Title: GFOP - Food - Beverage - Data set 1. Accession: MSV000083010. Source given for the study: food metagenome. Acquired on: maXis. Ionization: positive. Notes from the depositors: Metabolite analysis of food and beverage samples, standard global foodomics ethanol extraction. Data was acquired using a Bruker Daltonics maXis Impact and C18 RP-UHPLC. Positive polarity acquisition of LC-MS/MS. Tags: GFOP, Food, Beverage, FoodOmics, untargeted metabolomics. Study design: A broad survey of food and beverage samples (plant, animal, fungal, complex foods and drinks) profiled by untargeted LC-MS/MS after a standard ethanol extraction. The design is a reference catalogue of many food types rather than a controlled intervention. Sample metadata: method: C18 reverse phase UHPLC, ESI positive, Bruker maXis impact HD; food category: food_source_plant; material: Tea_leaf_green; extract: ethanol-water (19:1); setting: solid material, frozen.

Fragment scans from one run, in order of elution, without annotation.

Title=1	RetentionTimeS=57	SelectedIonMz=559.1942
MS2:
146.0596 = 859
159.0914 = 407
188.0702 = 10000
189.0760 = 1394
205.0969 = 3689
206.0997 = 527

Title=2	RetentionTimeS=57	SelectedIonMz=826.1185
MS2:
188.0707 = 2837
205.0978 = 1407
622.0281 = 10000
623.0320 = 1414

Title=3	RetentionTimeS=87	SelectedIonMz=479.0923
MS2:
139.0389 = 10000
140.0411 = 1237
163.0373 = 434
169.0495 = 510
181.0504 = 420
194.9954 = 432
205.0506 = 368
213.0065 = 338
225.0054 = 616
239.0237 = 349
243.0176 = 1378
255.0173 = 564
261.0268 = 1995
289.0698 = 406
337.0237 = 668
345.0303 = 588
349.0300 = 340
363.0378 = 2786
364.0434 = 451
375.0437 = 399
381.0490 = 1919
393.0485 = 628

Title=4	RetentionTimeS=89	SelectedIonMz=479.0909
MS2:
139.0382 = 10000
140.0439 = 782
151.0408 = 420
163.0406 = 403
169.0490 = 320
181.0493 = 613
206.9968 = 367
225.0062 = 651
231.0210 = 373
243.0162 = 1240
255.0178 = 302
257.0361 = 373
261.0265 = 1122
335.0586 = 407
345.0277 = 719
363.0404 = 2366
364.0428 = 561
381.0493 = 1472
393.0530 = 403

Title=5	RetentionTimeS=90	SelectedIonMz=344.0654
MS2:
139.0383 = 10000
140.0426 = 805
163.0372 = 346
194.9996 = 472
197.0156 = 477
198.9947 = 436
201.0097 = 454
206.9944 = 674
213.0072 = 661
215.0233 = 490
216.9993 = 405
221.0100 = 427
225.0042 = 688
237.0030 = 378
239.0238 = 441
243.0154 = 1614
255.0177 = 481
261.0269 = 1992

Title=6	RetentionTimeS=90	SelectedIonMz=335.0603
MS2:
119.0475 = 1321
139.0388 = 6094
147.0447 = 10000
165.0542 = 849
210.9651 = 789
225.0050 = 511
243.0176 = 407
261.0327 = 397

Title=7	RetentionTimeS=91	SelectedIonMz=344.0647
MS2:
139.0391 = 10000
140.0427 = 839
147.0419 = 554
148.0529 = 503
178.9976 = 494
195.0012 = 410
197.0122 = 475
198.9908 = 414
207.0015 = 787
213.0036 = 908
217.0015 = 503
225.0049 = 1453
227.0199 = 489
231.0152 = 554
233.0362 = 387
242.0086 = 363
243.0183 = 1523
255.0185 = 587
257.0324 = 414
261.0276 = 1342
319.0157 = 457

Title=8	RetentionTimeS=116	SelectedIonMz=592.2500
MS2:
135.0457 = 475
139.0380 = 740
177.0551 = 1080
205.0511 = 2930
206.0543 = 759
229.0504 = 506
250.1069 = 10000
251.1095 = 2079
262.1061 = 1030
287.0501 = 691
327.0835 = 722
355.0791 = 722
400.1402 = 2246
418.1498 = 2966
419.1526 = 1005

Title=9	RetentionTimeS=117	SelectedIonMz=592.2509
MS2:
139.0399 = 909
205.0475 = 3931
250.1073 = 10000
251.1102 = 1628
262.1038 = 685
274.1089 = 463
327.0847 = 589
400.1377 = 2268
401.1382 = 457
418.1499 = 2006

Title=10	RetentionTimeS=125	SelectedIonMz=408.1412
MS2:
144.0371 = 963
149.0827 = 467
153.0419 = 936
166.0459 = 1218
175.0498 = 1030
194.0782 = 740
195.0577 = 548
195.0876 = 1020
196.0468 = 440
204.0627 = 1914
210.0772 = 909
217.0697 = 8433
218.0707 = 578
223.0678 = 858
232.0723 = 8213
235.0797 = 2347
241.0766 = 10000
242.0774 = 479
269.0556 = 850
273.0498 = 667
287.0660 = 1076
320.1073 = 3560

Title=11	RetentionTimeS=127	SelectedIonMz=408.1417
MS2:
138.0658 = 387
144.0378 = 988
149.0828 = 447
153.0424 = 962
166.0445 = 1318
175.0506 = 1038
194.0792 = 726
195.0582 = 594
195.0871 = 1026
196.0486 = 389
204.0628 = 1780
210.0774 = 623
217.0697 = 8008
218.0722 = 479
223.0673 = 1066
232.0722 = 8696
235.0802 = 2120
241.0770 = 10000
269.0563 = 687
273.0506 = 629
287.0658 = 1084
320.1063 = 3010

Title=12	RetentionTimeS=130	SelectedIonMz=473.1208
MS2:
84.9606 = 3433
102.9705 = 774
120.9820 = 395
163.0376 = 1078
195.0866 = 1974
279.0424 = 1576
283.0623 = 639
287.0670 = 715
297.0506 = 6587
298.0520 = 1106
301.0720 = 464
315.0616 = 10000
316.0624 = 1116
320.0995 = 307

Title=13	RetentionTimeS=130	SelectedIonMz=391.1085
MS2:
138.0660 = 1285
195.0875 = 10000
196.0907 = 1062

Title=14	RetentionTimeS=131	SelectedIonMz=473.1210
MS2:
84.9608 = 5122
102.9720 = 956
120.9811 = 420
163.0395 = 780
195.0874 = 1398
232.0740 = 593
269.0562 = 607
279.0388 = 1232
283.0677 = 314
297.0491 = 5811
298.0499 = 1344
301.0731 = 603
315.0611 = 10000
316.0627 = 1143
319.0534 = 374
429.0765 = 349

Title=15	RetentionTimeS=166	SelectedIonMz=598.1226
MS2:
127.0392 = 5815
139.0385 = 2559
205.0508 = 2341
233.0414 = 1687
247.0614 = 2084
257.0422 = 4524
271.0648 = 1964
275.0547 = 3374
287.0615 = 3750
289.0691 = 1964
291.0891 = 1925
297.0373 = 2084
301.0707 = 3472
311.0559 = 5098
313.0706 = 2620
383.0728 = 2301
409.0913 = 6113
431.0771 = 3433
449.0851 = 10000
450.0926 = 4404
465.0439 = 2698
483.0583 = 2739

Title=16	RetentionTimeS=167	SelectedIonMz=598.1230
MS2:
127.0410 = 3408
139.0401 = 1915
140.0417 = 1448
163.0405 = 2202
247.0604 = 2866
255.0190 = 1704
257.0433 = 3408
271.0541 = 1433
275.0592 = 2247
279.0208 = 1689
287.0489 = 2006
301.0673 = 1614
311.0541 = 2834
313.0690 = 2036
329.0673 = 1493
347.0450 = 2006
375.0406 = 1901
409.0832 = 2549
431.0753 = 2820
449.0860 = 10000
450.0869 = 2549
483.0565 = 3530

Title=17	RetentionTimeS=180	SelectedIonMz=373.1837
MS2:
139.0393 = 395
163.0395 = 280
163.0721 = 287
177.0551 = 154
179.0759 = 166
190.0844 = 580
191.0705 = 1527
208.0966 = 2106
209.1012 = 133
237.0260 = 157
341.1056 = 251
373.1837 = 10000

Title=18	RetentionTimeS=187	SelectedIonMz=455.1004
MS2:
139.0394 = 10000
151.0389 = 953
152.0355 = 907
153.0178 = 584
165.0183 = 667
165.0543 = 533
179.0019 = 579
179.0328 = 887
183.0274 = 615
189.0553 = 518
205.0508 = 554
221.0424 = 682
227.0220 = 912
233.0429 = 840
244.0715 = 969
257.0360 = 554
291.0872 = 626
329.0367 = 692
333.0618 = 1251
334.0668 = 492
347.0459 = 2327
365.0533 = 774

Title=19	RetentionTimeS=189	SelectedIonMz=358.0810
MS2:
119.0499 = 1921
143.0008 = 371
147.0441 = 10000
148.0471 = 692
169.0207 = 411
189.0067 = 440
203.0266 = 324
221.0129 = 342
231.0166 = 346
239.0236 = 451
257.0305 = 1063
343.0812 = 400

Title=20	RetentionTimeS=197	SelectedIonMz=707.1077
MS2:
139.0378 = 10000
140.0424 = 1016
151.0409 = 1117
153.0181 = 1957
163.0392 = 1293
205.0516 = 809
247.0621 = 572
249.1089 = 659
289.0701 = 8091
290.0761 = 1099
327.0178 = 785
345.0296 = 2487
347.0123 = 689
363.0382 = 3218
364.0416 = 575
381.0513 = 1418
497.0398 = 1049
515.0472 = 2025
516.0580 = 742
547.0430 = 862
685.0679 = 1886
686.0801 = 849

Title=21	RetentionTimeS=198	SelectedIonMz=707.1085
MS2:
139.0388 = 10000
140.0431 = 1315
151.0405 = 991
153.0188 = 997
163.0426 = 824
205.0501 = 953
289.0706 = 6719
290.0721 = 1145
327.0123 = 519
345.0286 = 1674
347.0112 = 610
363.0371 = 2400
364.0425 = 532
377.0194 = 912
381.0509 = 701
389.0127 = 525
497.0349 = 660
515.0468 = 1406
533.0670 = 554
667.0553 = 538
685.0756 = 1180
686.0800 = 529

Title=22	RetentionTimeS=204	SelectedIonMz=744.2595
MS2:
139.0392 = 1263
177.0535 = 451
189.0560 = 400
205.0500 = 2412
250.1069 = 10000
251.1075 = 998
262.1068 = 5981
263.1102 = 878
285.1301 = 5308
286.1352 = 459
287.0583 = 424
289.0689 = 558
327.0795 = 419
400.1382 = 1752
401.1468 = 609
481.0746 = 698
570.1629 = 1567
571.1657 = 620

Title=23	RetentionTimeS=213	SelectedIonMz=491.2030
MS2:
123.0434 = 1266
129.1020 = 940
130.0468 = 601
139.0394 = 961
147.0432 = 734
153.0563 = 402
158.0805 = 1416
159.0856 = 342
165.0549 = 10000
166.0585 = 1245
175.1082 = 2240
177.0541 = 378
195.0618 = 430
207.0644 = 975
317.1012 = 7812
318.1040 = 1409
393.0127 = 629
411.0270 = 916

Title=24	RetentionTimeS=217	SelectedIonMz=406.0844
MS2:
116.9845 = 388
128.9853 = 350
139.0412 = 411
153.0156 = 362
158.9964 = 354
189.0103 = 362
192.0461 = 339
201.0065 = 967
203.0202 = 358
219.0188 = 1504
237.0264 = 1660
238.0289 = 369
245.0330 = 453
261.0338 = 427
303.0487 = 10000
304.0507 = 1261
325.0563 = 373
365.0727 = 464
377.0152 = 2030
378.0279 = 728
395.0285 = 2319
396.0349 = 552

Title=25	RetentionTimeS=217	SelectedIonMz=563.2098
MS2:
185.0425 = 381
201.0343 = 411
202.0591 = 482
203.0519 = 1110
204.0754 = 665
307.0597 = 409
313.0700 = 317
325.0679 = 660
337.0717 = 498
353.1383 = 698
355.0818 = 585
379.0814 = 1146
391.0799 = 455
397.0900 = 472
409.0877 = 446
427.1065 = 501
433.0945 = 378
445.1108 = 322
469.1099 = 395
493.1127 = 320
511.1227 = 361
563.2090 = 10000

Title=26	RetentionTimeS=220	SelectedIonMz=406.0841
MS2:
153.0184 = 469
177.0096 = 325
192.0469 = 464
198.0159 = 309
201.0069 = 783
219.0181 = 1451
229.0434 = 325
237.0290 = 2393
303.0499 = 10000
304.0523 = 2227
305.0562 = 315
377.0223 = 970
395.0270 = 1591

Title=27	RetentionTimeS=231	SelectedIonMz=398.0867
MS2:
85.0295 = 304
127.0379 = 373
158.9953 = 361
170.9971 = 383
177.0064 = 383
201.0076 = 754
204.0743 = 453
219.0183 = 1260
237.0288 = 1836
255.0402 = 320
287.0552 = 10000
288.0584 = 1692
289.0623 = 303
361.0234 = 1375
379.0333 = 1066

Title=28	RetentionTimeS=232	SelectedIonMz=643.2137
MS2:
123.0438 = 5825
129.1038 = 771
130.0478 = 325
139.0399 = 1111
149.0593 = 3362
150.0636 = 317
153.0193 = 2252
158.0811 = 2477
165.0552 = 6426
166.0583 = 845
175.1080 = 6426
176.1114 = 576
177.0553 = 3130
289.0741 = 576
299.0931 = 3181
300.0980 = 325
317.0484 = 329
317.1013 = 10000
318.1063 = 1326
342.1110 = 465
469.1133 = 3560
470.1147 = 927

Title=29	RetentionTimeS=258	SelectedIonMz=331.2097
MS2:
149.0607 = 1331
153.0177 = 535
331.2087 = 10000

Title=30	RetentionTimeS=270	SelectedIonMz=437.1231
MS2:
119.0500 = 301
122.9977 = 352
123.0445 = 6353
124.0485 = 931
139.0384 = 10000
140.0409 = 922
147.0434 = 3931
148.0462 = 376
151.0383 = 671
273.0737 = 588

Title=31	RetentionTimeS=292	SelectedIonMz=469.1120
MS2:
103.0549 = 565
117.0331 = 330
131.0497 = 6694
132.0519 = 622
135.0418 = 643
145.0266 = 472
163.0392 = 10000
164.0423 = 1302
181.0481 = 356
319.0807 = 2576
320.0862 = 360

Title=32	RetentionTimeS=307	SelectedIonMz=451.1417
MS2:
103.0540 = 797
119.0494 = 1026
131.0490 = 6855
132.0511 = 488
147.0437 = 10000
148.0479 = 685
303.0876 = 1345

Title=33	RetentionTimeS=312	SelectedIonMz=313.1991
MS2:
105.0346 = 534
149.0623 = 1321
271.1494 = 1506
313.1984 = 10000

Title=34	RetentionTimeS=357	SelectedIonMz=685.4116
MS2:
131.0498 = 10000
132.0555 = 906
135.1160 = 640
137.1354 = 592
177.1654 = 568
189.1664 = 616
197.1319 = 717
201.1629 = 752
227.1419 = 675
237.1582 = 699
249.1621 = 1042
331.2363 = 568
343.0643 = 640
387.3048 = 2651
388.3104 = 622
389.3153 = 604
405.3152 = 2321
417.3149 = 1136
418.3185 = 888
435.3299 = 918
625.1588 = 1190
659.1349 = 1136

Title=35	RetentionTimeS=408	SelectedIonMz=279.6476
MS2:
86.0976 = 993
104.1069 = 3943
112.9915 = 2742
118.9198 = 894
125.0001 = 3694
131.0024 = 1578
136.9310 = 1768
139.0292 = 1023
148.0367 = 884
149.0135 = 2423
154.9414 = 2274
162.9462 = 1420
167.0271 = 854
172.9509 = 1340
180.9583 = 1727
184.0727 = 10000
190.9603 = 824
198.9668 = 2245
216.9749 = 3147
228.9776 = 2135

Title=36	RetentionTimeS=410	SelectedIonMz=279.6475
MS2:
104.1080 = 3953
109.1010 = 1039
112.9916 = 1847
125.0012 = 3091
131.0009 = 2886
133.0642 = 3010
136.9319 = 4131
149.0144 = 1737
154.9409 = 2175
162.9454 = 1327
180.9563 = 1409
184.0733 = 10000
190.9657 = 1395
192.9560 = 1081
198.9683 = 2354
216.9790 = 2422
228.9797 = 1340
240.0974 = 1915
246.9884 = 1697

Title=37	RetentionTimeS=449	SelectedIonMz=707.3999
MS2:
184.0473 = 530
184.0734 = 3938
335.2644 = 648
429.1743 = 1079
519.2905 = 1995
520.2944 = 811
644.0136 = 674
707.3994 = 10000

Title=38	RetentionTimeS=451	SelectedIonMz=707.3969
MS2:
184.0732 = 3018
185.0787 = 479
198.1497 = 395
246.1426 = 265
287.0546 = 296
429.1756 = 1582
430.1792 = 355
519.2892 = 626
520.2908 = 265
543.3518 = 533
545.3638 = 228
704.4495 = 505
705.4032 = 4851
707.3992 = 10000

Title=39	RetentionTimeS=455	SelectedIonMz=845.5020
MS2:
184.0728 = 1123
275.2001 = 161
335.2508 = 189
336.2630 = 157
535.2843 = 294
551.2886 = 249
585.4489 = 189
842.4966 = 210
843.4905 = 635
845.5022 = 10000

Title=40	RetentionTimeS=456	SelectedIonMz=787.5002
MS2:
125.0000 = 480
147.1172 = 491
161.1299 = 496
173.0451 = 507
184.0723 = 10000
185.0776 = 453
259.2067 = 949
261.2182 = 539
269.1765 = 773
270.1826 = 523
273.1820 = 464
275.1977 = 688
301.2184 = 533
333.2432 = 1648
335.2603 = 2000
349.2161 = 640
527.3718 = 826
528.3750 = 784
609.4526 = 1093
611.4670 = 896
625.4349 = 1061
627.4669 = 886

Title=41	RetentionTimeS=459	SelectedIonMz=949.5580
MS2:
145.0980 = 1171
147.0808 = 1210
157.1023 = 815
184.0753 = 1289
217.1594 = 1171
227.1260 = 973
255.1737 = 854
273.1854 = 9448
274.1889 = 2544
275.1985 = 938
291.1995 = 825
335.2586 = 6948
336.2630 = 1654
347.2214 = 10000
348.2262 = 1437
349.2378 = 1022
365.2363 = 834
607.4364 = 6646
608.4418 = 2974
609.4457 = 894
625.4487 = 4929
626.4526 = 3022

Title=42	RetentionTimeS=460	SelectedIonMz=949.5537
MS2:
145.1011 = 1101
147.0797 = 1149
157.1036 = 949
201.1262 = 1243
217.1573 = 2218
227.1275 = 640
237.1608 = 613
255.1760 = 1259
273.1844 = 8896
274.1912 = 2092
335.2587 = 9443
336.2638 = 1631
347.2213 = 10000
348.2211 = 1270
365.2295 = 854
551.4077 = 556
554.3892 = 593
607.4366 = 8560
608.4395 = 2947
609.4453 = 593
625.4436 = 4883
626.4493 = 2003

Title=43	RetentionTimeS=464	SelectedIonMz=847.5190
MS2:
184.0742 = 847
275.1991 = 98
313.2733 = 124
335.2608 = 494
336.2564 = 230
351.2188 = 135
365.2289 = 124
432.7509 = 115
497.3219 = 117
519.2932 = 614
520.2957 = 322
569.2997 = 257
570.2958 = 110
575.5015 = 159
843.4804 = 255
844.4860 = 380
845.5036 = 2186
847.5176 = 10000

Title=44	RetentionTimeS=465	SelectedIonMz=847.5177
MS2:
147.1155 = 144
184.0742 = 765
313.2758 = 129
335.2554 = 297
336.2589 = 407
351.2106 = 262
367.1822 = 113
432.2508 = 105
519.2909 = 556
520.2952 = 206
569.2902 = 242
570.3025 = 145
843.4908 = 250
844.4880 = 417
845.3704 = 93
845.5005 = 2515
847.5183 = 10000

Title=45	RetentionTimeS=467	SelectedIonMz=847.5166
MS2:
184.0736 = 776
189.1174 = 112
273.1869 = 136
275.1991 = 209
313.2780 = 137
335.2559 = 292
336.2605 = 181
351.2285 = 137
365.2332 = 137
367.2537 = 114
432.2427 = 108
519.2945 = 565
520.2992 = 269
530.3894 = 128
567.2732 = 167
569.2952 = 541
587.4665 = 114
605.4797 = 121
843.4884 = 195
844.4963 = 330
845.5038 = 3350
847.5172 = 10000

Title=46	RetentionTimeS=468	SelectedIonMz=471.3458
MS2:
119.0862 = 1006
123.0801 = 1698
125.0979 = 635
147.1187 = 610
173.1284 = 1718
175.1487 = 10000
176.1503 = 1447
184.0745 = 484
191.1444 = 629
201.1634 = 1780
219.1402 = 1006
219.1729 = 5415
220.1774 = 893
471.3448 = 868

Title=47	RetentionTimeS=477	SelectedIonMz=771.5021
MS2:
147.1177 = 304
184.0738 = 990
517.4065 = 396
591.4396 = 429
595.4762 = 494
609.4515 = 10000
610.4542 = 4473
611.4598 = 1267
771.5027 = 2430

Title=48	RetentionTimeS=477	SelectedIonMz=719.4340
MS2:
184.0713 = 432
335.2622 = 222
441.2099 = 1071
442.2122 = 150
519.2905 = 782
520.3011 = 157
719.4361 = 10000

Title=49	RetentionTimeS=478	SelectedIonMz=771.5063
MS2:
184.0740 = 888
517.4070 = 548
535.4180 = 316
591.4389 = 720
609.3730 = 315
609.4506 = 10000
610.4529 = 4363
611.4624 = 1163
612.4629 = 348
771.5071 = 2174

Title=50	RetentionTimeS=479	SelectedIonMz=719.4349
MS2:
313.2730 = 332
335.2600 = 390
441.2131 = 717
442.2098 = 258
519.2918 = 1038
520.3025 = 514
577.5249 = 232
716.4516 = 261
719.4340 = 10000

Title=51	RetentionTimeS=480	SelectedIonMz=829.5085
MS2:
184.0733 = 2096
185.0765 = 77
259.2118 = 82
313.2735 = 138
335.2584 = 111
349.2413 = 69
535.2885 = 923
536.2897 = 306
537.2954 = 78
569.4618 = 212
570.4589 = 112
610.4595 = 96
611.4585 = 101
649.4515 = 184
650.4472 = 88
651.4539 = 80
773.4288 = 71
826.5175 = 67
827.4929 = 327
829.5096 = 10000

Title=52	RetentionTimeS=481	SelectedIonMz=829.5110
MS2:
109.1037 = 116
145.1011 = 219
184.0733 = 3374
185.0762 = 209
275.2015 = 164
335.2580 = 282
336.2626 = 161
535.2903 = 849
536.2936 = 288
569.4520 = 184
570.4423 = 111
610.4501 = 111
647.4838 = 134
649.4502 = 162
771.4767 = 132
773.4391 = 116
774.4426 = 132
827.4900 = 368
829.5091 = 10000

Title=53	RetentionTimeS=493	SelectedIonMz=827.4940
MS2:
184.0732 = 1398
273.1847 = 81
274.1843 = 91
313.2667 = 127
331.1868 = 184
335.2560 = 173
336.2711 = 70
348.2247 = 77
349.2271 = 136
422.2344 = 73
497.3139 = 85
519.2934 = 630
520.2952 = 178
533.2747 = 102
549.2651 = 390
550.2781 = 137
608.4412 = 70
626.4431 = 76
627.4557 = 84
775.5060 = 76
825.4868 = 112
827.4922 = 10000

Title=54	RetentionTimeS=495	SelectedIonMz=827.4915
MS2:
131.0849 = 218
159.1186 = 205
184.0724 = 3137
227.1291 = 262
273.1865 = 1164
275.1982 = 578
291.2020 = 226
313.2753 = 1078
314.2787 = 190
331.1911 = 157
335.2595 = 274
347.2232 = 463
349.2448 = 322
519.2532 = 167
519.2962 = 655
520.2875 = 168
549.2678 = 682
550.2632 = 255
585.4491 = 419
587.4622 = 241
647.4344 = 174
827.4926 = 10000

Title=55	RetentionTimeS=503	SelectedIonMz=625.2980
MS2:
477.9901 = 461
540.0060 = 1089
558.0181 = 407
622.0289 = 10000
623.0320 = 2534

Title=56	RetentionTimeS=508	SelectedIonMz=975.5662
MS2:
259.2048 = 143
260.2080 = 90
261.2225 = 66
333.2404 = 128
334.2444 = 85
335.2574 = 191
336.2615 = 118
348.1527 = 55
487.2628 = 320
487.7650 = 200
488.2583 = 93
611.4606 = 109
612.4687 = 238
613.4735 = 107
681.3461 = 207
682.3430 = 84
697.3378 = 178
698.3491 = 60
972.5297 = 55
973.0463 = 67
973.5677 = 62
975.5648 = 10000

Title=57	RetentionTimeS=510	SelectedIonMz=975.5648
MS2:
259.2047 = 143
260.2104 = 122
333.2414 = 122
334.2468 = 69
335.2574 = 261
336.2603 = 101
487.2655 = 191
487.7583 = 167
488.2657 = 80
611.4731 = 95
612.4705 = 222
613.4690 = 72
681.3438 = 224
682.3517 = 67
697.3352 = 140
698.3469 = 54
813.5058 = 61
972.5580 = 79
973.5475 = 73
975.5642 = 10000

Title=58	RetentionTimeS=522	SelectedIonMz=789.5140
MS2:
121.1015 = 303
184.0733 = 10000
185.0756 = 554
229.1434 = 561
261.2190 = 467
269.1755 = 675
275.2002 = 429
335.2580 = 3994
336.2604 = 851
489.3594 = 479
529.3900 = 1198
530.3964 = 375
569.4210 = 597
609.4545 = 365

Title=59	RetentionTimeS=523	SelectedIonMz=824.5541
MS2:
184.0727 = 4026
229.1427 = 962
261.2215 = 1611
269.1756 = 1842
275.2016 = 2445
309.2034 = 1018
313.2729 = 1013
333.2031 = 1254
335.2580 = 10000
336.2609 = 2864
349.2362 = 2139
489.3542 = 844
519.2941 = 4507
520.2896 = 962
529.3893 = 2971
530.3950 = 1544
551.2814 = 3484
552.2905 = 681
569.4222 = 814
609.4499 = 1387
610.4559 = 772
627.4608 = 859

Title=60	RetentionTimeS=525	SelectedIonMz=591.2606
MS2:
460.2191 = 119
461.2305 = 88
473.2324 = 142
474.2392 = 97
485.2380 = 57
487.2493 = 383
488.2516 = 142
489.2403 = 58
505.2221 = 87
506.2258 = 58
515.2396 = 68
518.2311 = 81
531.2391 = 843
532.2463 = 818
533.2547 = 1064
534.2593 = 422
559.2413 = 54
561.2427 = 59
564.2373 = 68
565.2805 = 62
589.2445 = 308
591.2607 = 10000

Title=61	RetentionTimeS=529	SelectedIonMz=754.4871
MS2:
184.0733 = 10000
185.0744 = 346
595.4725 = 2148
596.4768 = 909

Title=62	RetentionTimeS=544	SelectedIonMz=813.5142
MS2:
184.0736 = 604
259.2033 = 56
260.2096 = 52
317.2090 = 65
333.2438 = 86
335.2548 = 99
519.2930 = 790
520.2961 = 278
535.2875 = 323
536.2911 = 120
813.5124 = 10000

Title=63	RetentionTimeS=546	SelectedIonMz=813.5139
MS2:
184.0735 = 391
259.2061 = 93
317.2099 = 62
333.2433 = 75
335.2566 = 129
336.2588 = 59
497.3119 = 61
519.2927 = 682
520.2966 = 204
535.2883 = 676
536.2930 = 190
813.5130 = 10000
